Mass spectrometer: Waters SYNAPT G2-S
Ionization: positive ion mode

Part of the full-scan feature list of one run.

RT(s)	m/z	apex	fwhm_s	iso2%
1654	226.180	5.4e2	3	-
1654	591.345	3.2e2	2	-
1654	478.958	6.5e2	1	-
1655	507.309	7.8e2	1	-
1655	707.924	6.7e2	1	-
1655	104.070	6.2e2	2	-
1655	501.635	6.3e2	3	-
1655	487.624	5.8e2	2	-
1655	327.201	4.6e2	2	-
1655	195.122	3.8e2	1	-
1655	279.093	5.2e2	8	-
1655	695.424	5.0e2	3	-
1655	760.455	3.5e2	3	-
1655	591.017	3.4e2	3	-
1655	605.693	3.2e2	2	-
1655	577.864	8.7e2	5	-
1655	463.278	8.0e2	3	-
1655	694.424	6.0e2	1	-
1655	642.877	5.2e2	3	-
1655	481.610	4.5e2	2	-
1655	265.141	3.3e2	2	-
1655	279.156	4.2e2	2	-
1656	612.348	8.7e2	3	-
1656	483.970	6.0e2	2	-
1656	463.617	8.4e2	1	-
1656	498.302	4.3e2	1	-
1656	685.902	5.1e2	2	-
1656	457.945	4.7e2	1	-
1656	177.127	4.0e2	2	-
1656	137.096	3.8e2	2	-
1656	533.385	3.1e2	2	-
1657	451.931	9.7e2	3	-
1657	633.870	3.5e2	3	-
1657	481.280	7.9e2	3	-
1657	502.302	3.8e2	3	-
1657	501.633	7.0e2	1	-
1657	686.412	6.6e2	4	-
1657	484.302	5.2e2	4	-
1657	590.330	3.5e2	1	-
1657	473.288	6.7e2	1	-
1657	665.389	6.7e2	2	-
1657	224.164	4.2e2	3	-
1657	443.264	3.3e2	1	-
1657	327.198	3.3e2	5	-
1658	611.354	3.8e2	2	-
1658	422.579	3.4e2	6	-
1658	642.880	6.3e2	5	-
1658	463.283	5.9e2	3	-
1658	655.880	5.5e2	1	-
1658	738.953	4.5e2	4	-
1658	217.103	4.5e2	3	-
1658	695.417	3.6e2	4	-
1658	495.953	3.1e2	2	-
1658	468.957	3.6e2	2	-
1658	173.079	3.5e2	8	-
1658	492.625	8.3e2	1	-
1658	501.627	5.7e2	1	-
1658	606.362	3.4e2	1	-
1659	226.177	4.1e2	2	-
1659	633.860	4.8e2	2	-
1659	194.118	3.9e2	6	-
1659	507.644	8.9e2	4	-
1659	498.645	6.5e2	1	-
1659	694.911	5.2e2	5	-
1659	496.292	3.6e2	3	-
1659	110.009	5.4e2	3	-
1659	437.254	4.9e2	5	-
1659	443.599	3.7e2	4	-
1661	760.963	5.3e2	3	-
1661	612.353	3.6e2	4	-
1661	738.933	3.4e2	3	-
1661	224.162	3.3e2	4	-
1661	481.621	5.6e2	1	-
1661	119.088	3.8e2	2	-
1661	730.426	3.2e2	2	-
1661	498.302	8.5e2	3	-
1661	678.392	4.4e2	5	-
1661	507.969	4.8e2	1	-
1661	590.335	4.6e2	10	-
1662	458.276	6.7e2	1	-
1662	498.314	6.5e2	1	-
1662	463.282	6.0e2	2	-
1662	437.586	6.7e2	6	-
1662	634.372	5.5e2	1	-
1662	371.225	3.8e2	8	-
1662	472.956	3.3e2	1	-
1662	451.933	9.3e2	1	-
1662	695.418	4.1e2	3	-
1662	181.169	3.8e2	9	-
1662	664.896	8.9e2	1	-
1662	513.314	7.8e2	3	-
1662	483.969	7.2e2	1	-
1662	194.155	5.8e2	3	-
1662	686.892	5.3e2	2	-
1662	327.199	3.9e2	2	-
1662	677.878	3.8e2	3	-
1662	483.960	3.1e2	5	-
1663	708.412	9.3e2	6	-
1663	685.899	5.9e2	4	-
1663	502.304	4.4e2	5	-
1663	457.939	8.9e2	6	-
1663	642.877	8.3e2	1	-
1663	452.602	4.4e2	1	-
1663	521.984	3.9e2	1	-
1663	760.450	3.8e2	1	-
1663	665.893	3.3e2	2	-
1663	507.643	7.0e2	1	-
1663	463.949	3.2e2	3	-
1663	502.296	7.0e2	1	-
1663	739.445	6.7e2	4	-
1663	717.434	6.5e2	4	-
1663	760.963	5.3e2	2	-
1663	487.958	4.6e2	4	-
1663	707.912	4.5e2	3	-
1663	716.942	6.8e2	2	-
1664	463.618	6.3e2	1	-
1664	507.977	5.2e2	5	-
1664	457.599	4.1e2	3	-
1664	161.096	3.7e2	6	-
1664	687.400	7.4e2	1	-
1664	655.874	7.3e2	4	-
1664	642.383	6.6e2	3	-
1664	215.127	4.5e2	2	-
1664	208.171	4.1e2	9	-
1664	194.119	3.7e2	1	-
1664	179.105	3.4e2	1	-
1664	495.959	6.0e2	4	-
1664	619.863	3.8e2	1	-
1664	633.855	3.2e2	2	-
1664	472.953	6.6e2	2	-
1664	177.112	4.4e2	4	-
1664	467.275	7.0e2	2	-
1664	527.655	5.2e2	5	-
1664	513.650	5.1e2	1	-
1665	642.375	8.6e2	5	-
1665	760.456	5.7e2	3	-
1665	437.252	5.2e2	4	-
1665	239.147	4.1e2	1	-
1665	496.288	4.3e2	2	-
1665	589.340	4.0e2	4	-
1665	522.312	3.2e2	3	-
1665	738.955	7.2e2	1	-
1665	707.920	4.4e2	2	-
1665	516.642	4.2e2	2	-
1665	493.295	7.1e2	3	-
1665	620.369	4.5e2	11	-
1665	507.971	4.4e2	2	-
1665	611.848	4.4e2	1	-
1665	663.898	3.6e2	1	-
1665	376.270	3.2e2	3	-
1665	187.127	3.1e2	2	-
1666	437.590	7.6e2	1	-
1666	633.864	5.3e2	3	-
1666	699.898	4.3e2	4	-
1666	709.415	3.8e2	5	-
1666	226.178	4.6e2	3	-
1666	729.935	4.1e2	3	-
1666	665.396	3.9e2	4	-
1666	516.302	4.8e2	3	-
1666	442.931	4.7e2	5	-
1666	452.604	4.6e2	2	-
1666	463.278	4.3e2	3	-
1666	647.865	3.8e2	2	-
1667	612.848	4.6e2	5	-
1667	371.227	3.9e2	6	-
1667	195.122	3.4e2	17	-
1667	376.266	3.3e2	4	-
1667	507.642	9.2e2	4	-
1667	452.262	8.3e2	1	-
1667	730.929	6.5e2	3	-
1667	498.974	5.7e2	10	-
1667	496.292	4.1e2	2	-
1667	641.880	4.7e2	2	-
1667	694.412	6.4e2	9	-
1667	664.879	4.7e2	2	-
1668	89.060	4.8e2	6	-
1668	478.293	7.6e2	6	-
1668	472.945	5.1e2	3	-
1668	516.639	4.0e2	5	-
1669	133.087	4.4e2	2	-
1669	729.927	7.2e2	5	-
1669	463.611	5.4e2	2	-
1669	217.105	5.1e2	4	-
1669	452.256	4.2e2	3	-
1669	678.884	4.1e2	3	-
1669	452.931	3.6e2	2	-
1669	437.919	5.0e2	3	-
1669	739.458	3.3e2	2	-
1670	493.635	6.1e2	4	-
1670	547.334	3.5e2	2	-
1670	107.086	3.3e2	5	-
1670	604.329	3.3e2	6	-
1670	677.889	8.4e2	7	-
1670	477.959	7.5e2	4	-
1670	708.908	5.8e2	2	-
1670	665.389	4.3e2	2	-
1670	443.269	5.0e2	1	-
1670	688.870	3.6e2	1	-
1671	472.277	9.0e2	2	-
1671	458.276	7.8e2	2	-
1671	226.181	6.8e2	2	-
1671	437.255	6.5e2	6	-
1671	634.874	5.3e2	4	-
1671	194.151	4.2e2	2	-
1671	655.377	3.5e2	3	-
1671	576.344	3.2e2	4	-
1671	633.859	3.1e2	2	-
1671	481.948	8.2e2	7	-
1671	664.897	5.0e2	2	-
1671	694.914	4.1e2	1	-
1671	716.939	6.2e2	3	-
1671	625.848	5.3e2	5	-
1671	664.890	9.4e2	9	-
1671	708.409	8.0e2	2	-
1671	443.263	3.6e2	5	-
1672	512.978	8.2e2	3	-
1672	677.896	7.1e2	4	-
1672	625.841	3.6e2	4	-
1672	699.906	3.3e2	4	-
1672	371.230	3.1e2	5	-
1672	600.368	6.8e2	1	-
1672	463.276	3.5e2	4	-
1672	739.451	5.9e2	5	-
1672	591.363	5.8e2	5	-
1672	590.857	4.4e2	2	-
1672	482.283	3.7e2	3	-
1672	68.982	3.6e2	13	-
1672	642.877	3.4e2	7	-
1672	101.009	3.2e2	7	-
1673	655.871	7.0e2	2	-
1673	656.876	6.5e2	12	-
1673	590.863	4.8e2	4	-
1673	582.817	3.6e2	3	-
1673	177.112	6.1e2	7	-
1673	633.368	3.7e2	3	-
1673	239.146	3.6e2	4	-
1673	678.877	3.4e2	1	-
1673	189.163	3.2e2	4	-
1673	650.391	7.0e2	3	-
1673	687.394	6.9e2	3	-
1673	730.430	6.7e2	4	-
1673	498.646	5.7e2	5	-
1673	655.879	4.6e2	10	-
1673	463.618	5.3e2	3	-
1673	694.416	5.3e2	2	-
1673	600.885	3.8e2	4	-
1673	590.335	3.6e2	3	-
1673	283.173	3.3e2	6	-
1673	522.647	3.2e2	5	-
1673	576.344	3.1e2	3	-
1675	521.981	9.0e2	3	-
1675	641.879	3.9e2	2	-
1675	114.091	3.2e2	3	-
1675	496.627	3.4e2	4	-
1675	286.236	3.3e2	10	-
1675	472.285	9.1e2	3	-
1675	452.601	6.8e2	3	-
1675	626.346	5.3e2	6	-
1675	473.281	5.0e2	4	-
1675	437.257	4.6e2	2	-
1676	451.930	7.1e2	2	-
1676	516.640	5.8e2	1	-
1676	507.981	5.3e2	1	-
1676	635.381	3.8e2	3	-
1676	664.894	9.4e2	1	-
1676	457.938	8.9e2	8	-
1676	708.422	8.2e2	1	-
1676	716.423	7.0e2	2	-
1676	522.311	6.1e2	1	-
1676	496.622	5.4e2	2	-
1676	620.359	3.8e2	2	-
1676	528.329	3.2e2	7	-
1676	626.352	7.7e2	2	-
1676	527.662	7.2e2	3	-
1676	198.940	3.9e2	11	-
1676	656.868	5.7e2	1	-
1676	194.118	3.9e2	5	-
1676	241.201	3.4e2	2	-
1676	481.949	7.5e2	1	-
1676	502.294	6.9e2	3	-
1676	467.275	6.7e2	4	-
1676	761.464	4.9e2	1	-
1676	517.312	3.3e2	2	-
1676	487.958	3.3e2	2	-
1677	513.319	9.0e2	3	-
1677	457.943	6.5e2	2	-
1677	458.270	5.6e2	2	-
1677	665.394	4.8e2	6	-
1677	635.375	3.3e2	1	-
1677	496.291	9.2e2	3	-
1677	452.597	6.4e2	3	-
1677	209.153	5.8e2	3	-
1677	612.856	5.8e2	1	-
1677	582.314	5.6e2	3	-
1677	422.582	4.3e2	2	-
1677	663.889	3.8e2	2	-
1677	510.972	3.1e2	1	-
1677	699.907	7.9e2	2	-
1677	678.899	4.7e2	5	-
1677	642.376	6.8e2	4	-
1677	210.204	3.6e2	5	-
1677	513.647	5.4e2	4	-
1677	633.867	4.7e2	2	-
1677	327.200	4.0e2	7	-
1677	371.229	3.3e2	2	-
1677	752.446	3.2e2	4	-
1678	641.877	4.7e2	2	-
1678	437.590	4.0e2	7	-
1678	481.945	5.5e2	3	-
1678	241.203	4.9e2	5	-
1679	466.608	4.6e2	3	-
1679	679.385	4.2e2	3	-
1679	105.033	3.5e2	3	-
1679	620.365	4.7e2	9	-
1679	730.934	3.8e2	2	-
1679	261.109	5.5e2	3	-
1679	513.989	4.6e2	1	-
1679	134.117	4.2e2	3	-
1680	472.953	9.2e2	1	-
1680	467.269	8.6e2	1	-
1680	708.924	8.1e2	2	-
1680	522.652	5.4e2	1	-
1680	527.991	5.3e2	3	-
1680	530.273	4.9e2	1	-
1680	738.449	9.1e2	1	-
1680	657.370	8.7e2	3	-
1680	699.907	5.7e2	2	-
1680	448.941	3.9e2	1	-
1680	542.334	3.2e2	5	-
1680	612.847	4.5e2	1	-
1680	451.931	7.3e2	4	-
1680	582.321	6.1e2	3	-
1680	604.328	6.1e2	1	-
1680	493.633	5.7e2	2	-
1680	477.954	4.8e2	4	-
1680	687.399	4.1e2	2	-
1680	536.989	3.8e2	1	-
1680	502.300	9.7e2	4	-
1680	179.106	3.6e2	3	-
1680	560.309	3.6e2	2	-
1680	121.101	3.4e2	4	-
1681	472.947	8.3e2	6	-
1681	730.433	8.2e2	2	-
1681	648.864	4.7e2	5	-
1681	521.991	3.9e2	1	-
1681	459.677	6.3e2	1	-
1681	443.263	4.6e2	4	-
1681	669.874	4.1e2	4	-
1681	458.276	4.1e2	1	-
1681	699.899	9.6e2	5	-
1681	457.606	7.9e2	5	-
1681	657.875	4.9e2	5	-
1681	508.315	4.4e2	3	-
1681	688.512	3.9e2	4	-
1681	521.288	3.3e2	2	-
1681	709.410	6.0e2	2	-
1681	647.853	5.8e2	3	-
1681	508.308	5.6e2	5	-
1681	626.848	4.0e2	4	-
1681	729.920	3.7e2	4	-
1681	496.958	3.2e2	4	-
1681	760.467	6.4e2	4	-
1682	614.382	4.0e2	4	-
1682	782.968	3.6e2	5	-
1682	493.636	3.4e2	3	-
1682	502.295	7.6e2	3	-
1682	473.281	6.7e2	4	-
1682	700.409	5.8e2	3	-
1682	459.347	5.8e2	5	-
1682	716.429	5.1e2	2	-
1682	472.276	4.2e2	3	-
1682	649.361	3.8e2	2	-
1683	208.168	5.4e2	14	-
1683	626.841	4.7e2	5	-
1683	694.410	4.3e2	2	-
1683	121.028	3.5e2	5	-
1683	478.616	3.4e2	2	-
1684	452.267	7.4e2	3	-
1684	527.662	6.9e2	3	-
1684	279.094	4.1e2	7	-
1684	442.932	3.4e2	5	-
1684	761.460	4.9e2	5	-
1684	235.098	3.8e2	2	-
1684	492.627	9.5e2	3	-
1684	510.626	5.0e2	4	-
1684	448.606	4.4e2	3	-
1684	437.257	3.6e2	3	-
1684	516.299	7.2e2	3	-
1684	414.595	6.3e2	1	-
1684	477.955	5.3e2	5	-
1684	612.846	4.9e2	4	-
1684	731.437	4.9e2	2	-
1684	502.308	4.7e2	3	-
1684	498.974	3.9e2	2	-
1684	511.294	3.6e2	2	-
1684	208.170	3.2e2	1	-
1684	700.389	7.0e2	1	-
1684	677.885	5.0e2	3	-
1684	552.791	4.6e2	1	-
1684	463.616	4.4e2	6	-
